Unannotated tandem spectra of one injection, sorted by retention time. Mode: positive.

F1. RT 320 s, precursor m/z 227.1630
mzs = { 103.0776, 109.0984, 119.0838, 127.1100, 131.0841, 139.1142, 152.1168, 167.1036, 167.1408, 203.0597 };
intensities = { 601, 372, 457, 432, 449, 999, 728, 643, 415, 347 };

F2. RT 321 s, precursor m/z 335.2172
mzs = { 99.0771, 123.0771, 139.0760, 141.0899, 150.0593, 160.1144, 163.1130, 167.1447, 177.1247, 191.1137, 228.9224, 277.1323, 277.1764, 291.1965, 316.2716, 319.2276, 333.1987, 335.2151 };
intensities = { 79, 50, 50, 50, 40, 36, 66, 41, 46, 40, 39, 39, 37, 45, 50, 59, 56, 999 };

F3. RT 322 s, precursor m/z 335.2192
mzs = { 95.0840, 149.0937, 150.0648, 157.0975, 189.1052, 195.0977, 211.1316, 215.0993, 221.1828, 225.0988, 241.0362, 255.1916, 256.2058, 317.2144, 319.2211, 319.2947, 333.2083, 335.2153 };
intensities = { 29, 23, 34, 26, 31, 20, 33, 23, 27, 21, 20, 26, 22, 29, 25, 32, 27, 999 };

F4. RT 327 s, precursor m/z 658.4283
mzs = { 278.2825, 308.2930, 309.2967, 326.3042, 327.3126, 344.3142, 345.3176, 346.3193 };
intensities = { 51, 379, 92, 159, 32, 999, 189, 29 };

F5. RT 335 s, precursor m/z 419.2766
mzs = { 136.0383, 156.0784, 161.1341, 161.8327, 173.1226, 199.1514, 205.1535, 215.1468, 235.0888, 261.1812, 357.2916, 361.2287, 362.2611, 382.2661, 416.3365, 417.2600, 417.3394, 419.2742 };
intensities = { 77, 58, 104, 92, 57, 110, 58, 83, 67, 68, 53, 60, 70, 55, 111, 170, 311, 999 };

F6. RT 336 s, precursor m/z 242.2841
mzs = { 99.0760, 143.1065, 158.1214, 183.1721, 185.0982, 195.1335, 208.1451, 211.1568, 223.1374, 225.1795 };
intensities = { 818, 742, 999, 863, 636, 212, 832, 636, 818, 757 };

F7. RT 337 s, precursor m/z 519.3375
mzs = { 149.0603, 182.1190, 184.0765, 267.1590, 273.1605, 275.1211, 299.2055, 309.1659, 333.2008, 336.1596, 349.1909, 419.2505, 452.1902, 464.2849, 477.2870, 486.3264, 517.3223, 519.3342 };
intensities = { 154, 185, 316, 174, 149, 289, 165, 154, 167, 165, 149, 151, 149, 165, 190, 163, 425, 999 };

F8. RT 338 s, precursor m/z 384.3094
mzs = { 130.0851, 131.0893, 132.0676, 133.0749, 150.1389, 197.0273, 227.1869, 264.1648, 265.0840, 276.2086, 293.2266, 320.2219, 347.2591, 347.2879, 364.2967, 367.2988, 382.2115, 382.2784 };
intensities = { 639, 906, 693, 639, 946, 906, 999, 360, 559, 466, 493, 533, 333, 719, 453, 519, 266, 559 };

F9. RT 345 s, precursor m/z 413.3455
mzs = { 93.0680, 109.0965, 131.0659, 133.0617, 147.0772, 158.0895, 165.0933, 172.1303, 189.1331, 207.1369, 227.0530, 281.1294, 293.2146, 305.2039, 393.2564, 395.2825, 396.3067, 413.3459 };
intensities = { 70, 84, 79, 72, 86, 144, 73, 75, 75, 72, 80, 121, 86, 78, 71, 129, 135, 999 };

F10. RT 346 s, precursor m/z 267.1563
mzs = { 83.0787, 97.0976, 105.0709, 125.1317, 137.0975, 143.0912, 155.0408, 175.1109, 202.1587, 207.1679, 223.2096, 233.1868, 249.1517, 249.2188, 250.2272, 251.2028, 265.2068, 267.1559 };
intensities = { 107, 99, 71, 80, 84, 80, 62, 78, 106, 72, 91, 112, 110, 83, 96, 102, 107, 999 };

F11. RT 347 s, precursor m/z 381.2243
mzs = { 141.0955, 145.1025, 169.0330, 183.1356, 187.1382, 196.1343, 224.1431, 237.1045, 245.1962, 251.1550, 251.1905, 264.1597, 308.2239, 325.2221, 361.2670, 363.2527, 379.2539, 381.2213 };
intensities = { 122, 82, 96, 69, 69, 95, 88, 73, 78, 92, 70, 73, 72, 82, 142, 108, 298, 999 };

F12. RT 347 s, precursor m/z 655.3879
mzs = { 125.0961, 145.0483, 163.0622, 187.1304, 203.1769, 239.2349, 253.1549, 313.2726, 327.1530, 327.2110, 331.2827, 332.1924, 332.2802, 335.2263, 395.2501, 447.2707, 653.3716, 653.4167 };
intensities = { 75, 229, 130, 84, 78, 164, 113, 411, 77, 72, 999, 79, 122, 105, 82, 87, 87, 80 };

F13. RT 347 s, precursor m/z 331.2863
mzs = { 91.0552, 97.1030, 105.0653, 139.1076, 149.0628, 155.1108, 160.0845, 161.1343, 163.0777, 227.0712, 239.2260, 255.2368, 272.2274, 277.2573, 286.1767, 297.0765, 313.2428, 331.2844 };
intensities = { 337, 324, 430, 437, 648, 384, 298, 430, 370, 377, 370, 318, 999, 291, 675, 377, 437, 291 };

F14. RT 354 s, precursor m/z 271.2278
mzs = { 97.0968, 109.1000, 111.1131, 135.1138, 155.0527, 170.1199, 171.1207, 174.1418, 191.1802, 211.1768, 215.1799, 217.1945, 219.1951, 224.2181, 226.2212, 235.2069, 253.2126, 269.2123 };
intensities = { 116, 168, 340, 443, 165, 158, 204, 142, 210, 191, 155, 165, 194, 168, 149, 197, 999, 204 };

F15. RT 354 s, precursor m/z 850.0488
mzs = { 123.0373, 181.0941, 189.1450, 194.0018, 260.9845, 268.1965, 273.1823, 277.1607, 297.1213, 299.9294, 303.0921, 319.9292, 563.9720, 808.0040, 809.0145, 847.5057, 848.4508, 850.0528 };
intensities = { 91, 103, 73, 70, 88, 87, 69, 71, 77, 88, 70, 95, 134, 999, 228, 90, 86, 504 };

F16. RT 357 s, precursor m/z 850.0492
mzs = { 183.1058, 187.1156, 227.9342, 228.9099, 245.9416, 263.2082, 319.9436, 429.2811, 523.9484, 543.9703, 563.9606, 583.9692, 675.9828, 808.0048, 809.0088, 810.0262, 811.0215, 850.0527 };
intensities = { 33, 33, 34, 39, 25, 26, 26, 29, 31, 74, 42, 39, 100, 999, 134, 26, 26, 281 };

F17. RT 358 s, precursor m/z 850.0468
mzs = { 236.9697, 276.9738, 299.9243, 328.9644, 386.2987, 431.9493, 523.9628, 543.9579, 563.9754, 564.9769, 655.9904, 675.9802, 676.9803, 696.0056, 808.0017, 809.0095, 810.0025, 850.0427 };
intensities = { 26, 28, 41, 26, 25, 50, 28, 61, 44, 33, 32, 140, 23, 32, 999, 121, 23, 264 };

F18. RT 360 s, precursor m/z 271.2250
mzs = { 97.1062, 100.1196, 109.1040, 117.0950, 119.0877, 123.1191, 125.1248, 156.1456, 161.1350, 168.1417, 185.1266, 211.1311, 216.1843, 217.1942, 233.1945, 235.2021, 253.1971, 255.2389 };
intensities = { 999, 632, 479, 530, 673, 622, 398, 500, 469, 836, 520, 632, 642, 530, 571, 816, 989, 765 };

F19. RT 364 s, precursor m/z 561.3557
mzs = { 115.1146, 117.0907, 159.0832, 167.1110, 187.1142, 201.1543, 245.1490, 255.2326, 273.1939, 291.1891, 293.2074, 311.2165, 321.9293, 345.1972, 391.2455, 451.2770, 491.4225, 559.3713 };
intensities = { 830, 618, 584, 669, 618, 635, 584, 999, 593, 779, 652, 618, 584, 610, 779, 584, 627, 686 };

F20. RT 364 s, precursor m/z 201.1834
mzs = { 101.0601, 201.1868 };
intensities = { 87, 999 };

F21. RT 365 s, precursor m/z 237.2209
mzs = { 81.0701, 111.0433, 121.0998, 131.0870, 133.0884, 178.1689, 179.0858, 179.1785, 219.2069 };
intensities = { 351, 235, 66, 289, 252, 281, 190, 305, 999 };

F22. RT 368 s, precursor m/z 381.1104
mzs = { 125.0909, 148.1219, 221.1186, 247.1675, 253.1942, 273.0701, 277.2205, 288.1755, 327.2431, 331.2398, 336.2167, 361.2675, 367.2460, 379.2073, 381.1076 };
intensities = { 121, 88, 76, 111, 151, 102, 86, 134, 116, 104, 285, 116, 109, 90, 999 };

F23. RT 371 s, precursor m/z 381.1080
mzs = { 98.9846, 109.1011, 111.0780, 168.0860, 171.1257, 188.1034, 197.1033, 203.1239, 225.1923, 239.2075, 277.2226, 281.2581, 308.2263, 321.2544, 351.3213, 379.2493, 379.2873, 381.1121 };
intensities = { 93, 165, 167, 163, 145, 70, 147, 132, 116, 111, 134, 114, 142, 109, 68, 229, 142, 999 };

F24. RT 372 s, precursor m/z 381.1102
mzs = { 112.1266, 137.0967, 185.0218, 199.1518, 211.1024, 213.1234, 213.1448, 215.1761, 272.1138, 275.1965, 287.2365, 321.7966, 329.1743, 335.1837, 361.2718, 379.2075, 379.2376, 381.1056 };
intensities = { 203, 168, 229, 222, 113, 164, 210, 210, 142, 151, 110, 184, 206, 126, 142, 161, 122, 999 };

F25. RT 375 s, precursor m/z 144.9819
mzs = { 104.9560, 121.9633, 144.9809 };
intensities = { 152, 563, 999 };

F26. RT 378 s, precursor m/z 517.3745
mzs = { 150.0986, 165.1243, 171.1340, 175.0877, 184.1452, 189.1618, 203.1100, 205.1942, 226.0351, 297.1888, 311.1870, 377.3069, 395.3396, 514.3561, 514.4203, 515.3212, 515.3659, 517.3718 };
intensities = { 14, 15, 15, 15, 20, 15, 18, 18, 18, 15, 14, 16, 16, 18, 30, 35, 128, 999 };

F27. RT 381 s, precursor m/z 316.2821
mzs = { 86.0961, 109.1002, 127.1089, 149.0595, 150.0244, 185.1269, 191.1773, 205.1924, 223.2081, 253.2487, 268.2976, 271.1509, 274.1819, 276.1269, 297.2545, 298.2045, 299.1523, 316.2805 };
intensities = { 57, 42, 46, 182, 57, 40, 31, 38, 72, 34, 55, 46, 31, 35, 58, 34, 32, 999 };

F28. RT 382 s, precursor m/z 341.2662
mzs = { 85.0276, 91.0517, 105.0359, 123.0768, 131.0885, 135.1170, 151.1474, 163.0756, 173.1156, 177.0948, 209.1892, 223.1564, 247.2380, 261.2237, 277.2133, 307.2572, 339.2531, 341.2643 };
intensities = { 108, 155, 191, 101, 105, 155, 134, 685, 159, 116, 139, 134, 99, 154, 229, 101, 101, 999 };

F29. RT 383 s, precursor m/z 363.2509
mzs = { 110.1028, 133.0828, 133.0996, 147.1159, 169.0122, 179.1385, 195.1231, 196.1273, 227.1238, 265.2572, 269.2282, 277.1079, 293.2234, 329.1987, 345.2397, 361.2132, 361.2812, 363.2478 };
intensities = { 123, 203, 153, 128, 173, 128, 123, 244, 168, 203, 98, 73, 108, 105, 221, 95, 68, 999 };

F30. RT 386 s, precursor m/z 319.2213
mzs = { 133.0818, 135.0764, 151.1359, 239.2330, 267.0986, 273.2632, 289.1756, 301.2016, 319.2192 };
intensities = { 25, 14, 19, 37, 43, 60, 29, 44, 999 };

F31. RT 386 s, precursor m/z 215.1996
mzs = { 83.0502, 97.1047, 98.1035, 101.0573, 109.0966, 111.1164, 137.1387, 143.1082, 156.1337, 161.1247, 197.1702, 215.1974 };
intensities = { 240, 208, 164, 387, 164, 196, 155, 173, 185, 155, 120, 999 };

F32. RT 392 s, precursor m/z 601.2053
mzs = { 133.0863, 181.1582, 233.0782, 235.0885, 242.2823, 261.1188, 299.2560, 309.1659, 375.2170, 381.0950, 382.1000, 433.2532, 439.3161, 479.1714, 539.3851, 599.3618, 599.4622, 601.2037 };
intensities = { 17, 16, 73, 24, 17, 16, 21, 22, 17, 101, 17, 22, 19, 40, 17, 41, 25, 999 };

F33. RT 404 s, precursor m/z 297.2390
mzs = { 97.1014, 109.0955, 119.0904, 125.1390, 135.1186, 139.0808, 173.1563, 199.1701, 217.2006, 235.2094, 236.2124, 248.2041, 249.1839, 257.2482, 261.2736, 278.2159, 281.2445, 297.2392 };
intensities = { 42, 37, 59, 62, 42, 45, 66, 54, 45, 46, 39, 62, 37, 49, 37, 50, 47, 999 };

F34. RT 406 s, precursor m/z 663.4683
mzs = { 91.0535, 141.0553, 171.1081, 283.2605, 319.1934, 325.1926, 332.2692, 337.2504, 351.2505, 361.2211, 363.2377, 365.2655, 367.2709, 421.2747, 461.2772, 472.3542, 661.4242, 663.4622 };
intensities = { 26, 28, 30, 25, 29, 127, 25, 27, 40, 25, 78, 89, 61, 26, 25, 25, 67, 999 };

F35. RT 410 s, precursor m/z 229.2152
mzs = { 95.0881, 97.0988, 101.0563, 109.1033, 124.1191, 131.1066, 171.1314, 192.1765, 193.1931, 213.1651, 229.2129 };
intensities = { 184, 191, 235, 215, 184, 205, 208, 121, 107, 117, 999 };

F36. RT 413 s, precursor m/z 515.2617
mzs = { 95.0840, 171.1247, 175.1472, 205.1909, 223.2059, 227.2340, 241.2181, 242.2211, 323.2633, 347.2425, 391.2900, 395.3062, 397.2687, 411.3024, 435.3647, 495.3629, 513.3577, 515.2632 };
intensities = { 12, 8, 9, 20, 20, 13, 25, 9, 10, 12, 13, 21, 22, 12, 10, 9, 101, 999 };

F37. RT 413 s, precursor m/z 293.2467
mzs = { 109.0988, 120.0846, 123.1196, 125.1346, 149.0239, 151.1501, 159.1204, 163.1073, 168.0715, 177.1633, 179.1372, 207.1008, 227.1945, 243.2072, 257.1907, 261.2194, 261.2401, 262.2202 };
intensities = { 464, 348, 580, 425, 374, 496, 393, 464, 316, 509, 335, 374, 367, 999, 496, 406, 316, 355 };

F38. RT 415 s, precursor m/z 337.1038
mzs = { 113.0932, 163.1458, 173.1241, 191.1024, 199.0031, 205.0600, 221.1510, 262.1862, 263.2168, 271.1651, 295.2266, 297.1385, 313.1468, 321.2391, 335.1267, 335.1571, 335.2508, 337.1044 };
intensities = { 31, 35, 32, 38, 38, 47, 31, 44, 34, 30, 54, 45, 60, 44, 29, 28, 78, 999 };

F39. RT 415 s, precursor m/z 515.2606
mzs = { 89.0612, 133.0850, 223.2001, 239.1519, 241.2171, 277.1334, 285.1798, 315.2299, 375.3038, 391.2794, 397.2717, 435.3668, 436.3151, 436.3711, 453.3324, 455.3062, 513.3539, 515.2612 };
intensities = { 26, 33, 28, 36, 39, 21, 25, 27, 22, 24, 59, 327, 21, 88, 26, 22, 234, 999 };

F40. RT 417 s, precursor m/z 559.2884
mzs = { 89.0625, 99.0418, 125.0953, 226.1613, 239.0817, 251.2356, 277.1861, 283.1823, 322.2515, 348.2587, 439.3418, 455.3335, 479.3363, 479.3907, 480.3949, 556.4236, 557.3722, 559.2849 };
intensities = { 20, 25, 17, 18, 19, 20, 30, 27, 17, 17, 52, 25, 28, 165, 65, 19, 20, 999 };

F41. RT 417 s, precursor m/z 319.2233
mzs = { 119.0866, 133.0836, 151.1035, 179.1425, 219.1788, 257.2299, 273.1812, 274.2312, 275.2041, 283.2592, 303.1812, 303.2622, 319.2224 };
intensities = { 18, 35, 44, 43, 34, 50, 35, 33, 52, 26, 23, 18, 999 };

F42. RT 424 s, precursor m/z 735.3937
mzs = { 133.0853, 229.1894, 276.1642, 283.1095, 287.1400, 291.1104, 309.1303, 311.1415, 355.2714, 467.2582, 615.4440, 616.4486, 635.4675, 655.5054, 732.4764, 733.4542, 733.5044, 735.3929 };
intensities = { 13, 11, 13, 13, 15, 13, 11, 11, 20, 11, 108, 32, 15, 26, 14, 17, 21, 999 };

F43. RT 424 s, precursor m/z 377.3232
mzs = { 85.1000, 89.0609, 123.0737, 123.1185, 133.0848, 151.0690, 179.1142, 183.2065, 195.1208, 203.1794, 245.1450, 246.2267, 271.2574, 275.1918, 315.2426, 357.2881, 361.2722, 377.3192 };
intensities = { 170, 136, 136, 144, 144, 195, 179, 240, 616, 208, 179, 186, 157, 210, 136, 146, 179, 999 };

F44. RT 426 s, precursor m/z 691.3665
mzs = { 109.0625, 155.1087, 177.1091, 217.1582, 250.1819, 324.2058, 343.2192, 347.2540, 365.1378, 368.2675, 387.2263, 571.4259, 572.4384, 573.3676, 595.3558, 611.4643, 689.4596, 691.3749 };
intensities = { 35, 26, 59, 32, 33, 26, 31, 101, 31, 31, 28, 125, 52, 28, 30, 83, 67, 999 };

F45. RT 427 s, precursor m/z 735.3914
mzs = { 133.1009, 135.0851, 222.1115, 255.1757, 279.1194, 305.1416, 307.1654, 347.2508, 363.2508, 411.3128, 412.3112, 580.3811, 615.4385, 616.4398, 655.4899, 732.4417, 733.4542, 735.3878 };
intensities = { 72, 89, 120, 71, 120, 120, 92, 71, 85, 95, 75, 69, 165, 150, 127, 66, 165, 999 };

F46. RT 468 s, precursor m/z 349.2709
mzs = { 137.1319, 171.1190, 183.1176, 193.1544, 195.1233, 305.2487, 307.1444, 320.2935, 331.1952, 346.9938, 347.2607, 349.2698 };
intensities = { 36, 29, 39, 29, 25, 27, 25, 18, 34, 23, 81, 999 };

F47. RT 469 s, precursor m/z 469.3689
mzs = { 99.0824, 161.1261, 175.1438, 201.1574, 203.1770, 213.1636, 223.2015, 233.1098, 239.2344, 271.1569, 291.1885, 311.3086, 321.2316, 327.2297, 391.3365, 407.3210, 409.3562, 467.3601 };
intensities = { 336, 402, 362, 411, 358, 769, 327, 455, 314, 318, 314, 327, 345, 442, 464, 628, 813, 999 };

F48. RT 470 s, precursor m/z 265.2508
mzs = { 95.0914, 209.0932, 247.2389, 248.2372, 265.2480 };
intensities = { 201, 50, 160, 180, 999 };

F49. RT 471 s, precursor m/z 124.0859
mzs = { 123.0916, 123.9621, 124.0385, 124.0861, 124.1363 };
intensities = { 81, 216, 30, 999, 6 };

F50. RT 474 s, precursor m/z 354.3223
mzs = { 99.0595, 109.1004, 131.0867, 149.0999, 155.1088, 192.9816, 225.1913, 265.2571, 275.2834, 289.2585, 293.1640, 307.2627, 308.2715, 313.2956, 331.3116, 332.3128, 336.3123, 354.3181 };
intensities = { 163, 525, 319, 144, 260, 171, 171, 171, 155, 113, 167, 346, 175, 257, 567, 163, 210, 999 };

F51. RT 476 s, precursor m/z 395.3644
mzs = { 83.0827, 105.0661, 135.1180, 141.0924, 151.1465, 157.0953, 191.1796, 205.1963, 225.1544, 252.1869, 269.2200, 283.1961, 315.2906, 328.3170, 393.2572, 393.2997, 393.3626, 395.3672 };
intensities = { 125, 128, 177, 132, 232, 139, 151, 118, 144, 149, 130, 156, 130, 123, 156, 439, 230, 999 };

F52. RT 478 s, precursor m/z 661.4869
mzs = { 151.1060, 157.1223, 163.1089, 175.1313, 215.0960, 233.1749, 277.1741, 295.2238, 319.2314, 331.1572, 337.2695, 349.2751, 350.2792, 371.2342, 397.3383, 643.4492, 659.4358, 659.4733 };
intensities = { 197, 269, 186, 425, 219, 197, 208, 194, 191, 191, 200, 297, 275, 247, 197, 200, 544, 999 };

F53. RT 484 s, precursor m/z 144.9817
mzs = { 103.9561, 121.9659, 122.9706, 131.9604, 144.9812 };
intensities = { 94, 963, 31, 102, 999 };

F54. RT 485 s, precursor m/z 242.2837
mzs = { 99.0429, 109.1034, 151.1121, 159.1006, 207.1036 };
intensities = { 999, 777, 605, 518, 901 };

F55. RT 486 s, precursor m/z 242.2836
mzs = { 201.1842, 242.2850 };
intensities = { 107, 999 };

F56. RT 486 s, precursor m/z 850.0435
mzs = { 141.0905, 191.1097, 209.0776, 217.0943, 223.1458, 238.9622, 318.9187, 319.9387, 471.9532, 505.3328, 563.9520, 591.2736, 693.9809, 808.0049, 808.9944, 809.9912, 847.5533, 850.0502 };
intensities = { 119, 124, 145, 110, 112, 122, 129, 133, 164, 150, 135, 110, 136, 999, 194, 130, 245, 661 };

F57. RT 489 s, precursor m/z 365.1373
mzs = { 135.0771, 169.1142, 189.1588, 247.1255, 261.2173, 318.1678, 363.1707, 363.2827 };
intensities = { 562, 273, 429, 390, 375, 538, 117, 999 };

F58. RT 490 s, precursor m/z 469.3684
mzs = { 105.0369, 113.0954, 125.1252, 135.1049, 159.1176, 175.1440, 179.1838, 191.1766, 211.1325, 221.1535, 231.1380, 243.1365, 380.3485, 411.3225, 412.3338, 431.3843, 467.3929, 469.3727 };
intensities = { 248, 248, 201, 290, 201, 206, 352, 273, 335, 223, 179, 265, 234, 547, 293, 193, 206, 999 };

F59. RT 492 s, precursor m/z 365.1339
mzs = { 192.1627, 239.1002, 245.2189, 279.1534, 319.1850, 347.3294, 363.2837, 365.1299 };
intensities = { 71, 51, 66, 39, 48, 62, 203, 999 };

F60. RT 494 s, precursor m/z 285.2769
mzs = { 101.0600, 117.0876, 177.1678, 207.2155, 240.2215, 244.1176, 283.2130, 283.2486, 285.2754 };
intensities = { 109, 136, 89, 111, 99, 23, 78, 23, 999 };

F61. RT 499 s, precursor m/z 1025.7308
mzs = { 105.0655, 192.1130, 227.2045, 277.1427, 307.1665, 309.2802, 347.1800, 377.2232, 415.1903, 450.3273, 451.3675, 559.5320, 561.3745, 687.4416, 880.5746, 1022.6664, 1023.7293, 1025.7289 };
intensities = { 17, 13, 14, 14, 16, 17, 13, 14, 14, 15, 21, 13, 16, 13, 13, 31, 18, 999 };

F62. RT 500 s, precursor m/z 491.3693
mzs = { 107.0850, 133.0878, 137.0964, 151.0750, 159.0772, 163.1159, 219.1824, 235.1290, 236.1335, 239.1662, 255.1301, 337.2765, 389.2316, 473.4245, 477.4174, 488.3636, 489.3486, 491.3671 };
intensities = { 107, 112, 112, 104, 92, 75, 85, 698, 157, 58, 85, 60, 66, 69, 62, 73, 202, 999 };

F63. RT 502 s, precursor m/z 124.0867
mzs = { 123.0892, 123.9637, 124.0369, 124.0865 };
intensities = { 46, 175, 10, 999 };

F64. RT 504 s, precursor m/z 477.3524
mzs = { 137.1299, 147.1238, 153.1184, 181.1494, 193.1583, 239.1690, 283.1692, 311.3034, 326.2345, 331.1640, 340.6773, 341.1795, 363.1659, 458.3599, 458.7157, 475.2653, 475.3330, 477.3541 };
intensities = { 39, 21, 52, 27, 30, 31, 33, 23, 29, 25, 28, 23, 28, 23, 28, 35, 50, 999 };

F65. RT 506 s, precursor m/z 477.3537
mzs = { 139.0029, 153.1374, 175.1295, 183.1032, 189.1134, 250.0759, 267.2126, 363.2177, 364.1774, 419.2597, 439.3499, 452.4810, 458.2802, 461.2851, 474.3224, 475.2810, 475.3488, 477.3572 };
intensities = { 54, 80, 61, 58, 93, 54, 64, 57, 58, 58, 85, 65, 73, 71, 97, 68, 106, 999 };

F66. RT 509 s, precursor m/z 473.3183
mzs = { 95.0848, 105.0687, 111.0407, 147.0756, 177.1323, 184.1720, 191.1040, 216.1184, 224.1089, 249.0661, 265.2505, 267.2627, 305.1332, 361.2023, 417.2510, 427.1969, 471.3259, 473.3115 };
intensities = { 240, 252, 381, 346, 263, 358, 413, 216, 224, 370, 228, 244, 228, 248, 260, 228, 999, 610 };

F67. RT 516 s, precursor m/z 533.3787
mzs = { 86.0545, 95.0840, 105.0674, 109.0610, 111.1153, 113.0978, 115.1139, 117.0924, 219.2115, 233.1756, 254.2554, 275.1640, 277.2169, 280.2631, 298.2607, 516.4901, 531.3796, 533.3794 };
intensities = { 43, 47, 37, 48, 37, 46, 57, 102, 55, 43, 56, 34, 43, 121, 46, 66, 92, 999 };

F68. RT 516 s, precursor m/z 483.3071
mzs = { 161.1146, 163.0774, 193.1308, 197.1470, 209.1459, 220.2125, 229.1435, 233.2367, 267.2053, 267.2702, 313.2456, 423.3352, 465.3928, 480.3267, 480.3999, 481.3589, 481.4071, 483.3043 };
intensities = { 69, 60, 62, 50, 60, 68, 53, 56, 54, 54, 74, 65, 60, 50, 83, 67, 189, 999 };

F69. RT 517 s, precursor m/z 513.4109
mzs = { 93.0677, 97.0646, 129.0598, 142.9386, 179.1098, 181.1179, 191.1021, 195.1189, 209.1152, 217.1441, 241.2200, 257.2276, 293.1809, 357.2331, 473.3152, 493.4019, 511.4105, 513.4180 };
intensities = { 70, 51, 98, 149, 59, 52, 60, 52, 136, 75, 45, 49, 50, 51, 52, 49, 125, 999 };

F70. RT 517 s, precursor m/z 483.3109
mzs = { 109.0687, 113.0572, 127.1084, 175.1663, 181.1238, 181.1543, 209.1193, 213.1433, 226.1710, 234.1888, 340.1452, 407.3684, 422.3925, 441.3029, 449.2818, 481.3631, 481.4088, 483.3072 };
intensities = { 99, 100, 77, 83, 62, 74, 89, 128, 93, 64, 68, 118, 71, 64, 70, 97, 84, 999 };

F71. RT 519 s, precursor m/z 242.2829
mzs = { 149.1210, 242.2850 };
intensities = { 128, 999 };

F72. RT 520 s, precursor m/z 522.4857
mzs = { 159.1070, 169.1236, 173.0921, 179.1071, 223.0589, 240.1494, 253.2211, 280.2612, 281.2615, 285.2571, 293.1697, 299.2899, 302.0569, 351.3054, 504.4666, 519.3483, 519.4849, 522.4814 };
intensities = { 297, 474, 307, 302, 390, 270, 376, 283, 335, 316, 270, 293, 274, 335, 404, 400, 274, 999 };

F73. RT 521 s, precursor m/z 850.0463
mzs = { 179.1029, 247.9277, 319.9283, 359.9518, 388.9865, 523.9570, 543.9651, 563.9743, 583.9787, 655.9769, 675.9893, 695.9857, 808.0070, 809.0018, 810.0006, 850.0461 };
intensities = { 22, 22, 28, 24, 24, 25, 52, 66, 23, 37, 122, 25, 999, 157, 29, 281 };

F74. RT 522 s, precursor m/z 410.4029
mzs = { 95.0485, 122.1089, 123.1111, 185.1277, 221.1584, 254.2364, 255.2063, 267.2667, 326.2813, 360.1615, 392.3606, 408.2642 };
intensities = { 486, 985, 918, 634, 877, 715, 310, 513, 621, 999, 607, 675 };

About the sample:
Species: Homo sapiens
Mass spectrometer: maXis
Study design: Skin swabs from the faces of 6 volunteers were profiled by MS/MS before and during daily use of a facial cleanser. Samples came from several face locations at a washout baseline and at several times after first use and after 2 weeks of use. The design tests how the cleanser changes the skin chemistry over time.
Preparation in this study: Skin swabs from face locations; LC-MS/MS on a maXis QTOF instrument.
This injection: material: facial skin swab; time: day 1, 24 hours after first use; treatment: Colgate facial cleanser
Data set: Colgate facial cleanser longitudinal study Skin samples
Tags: Facial cleanser, skin, temporal
Accession: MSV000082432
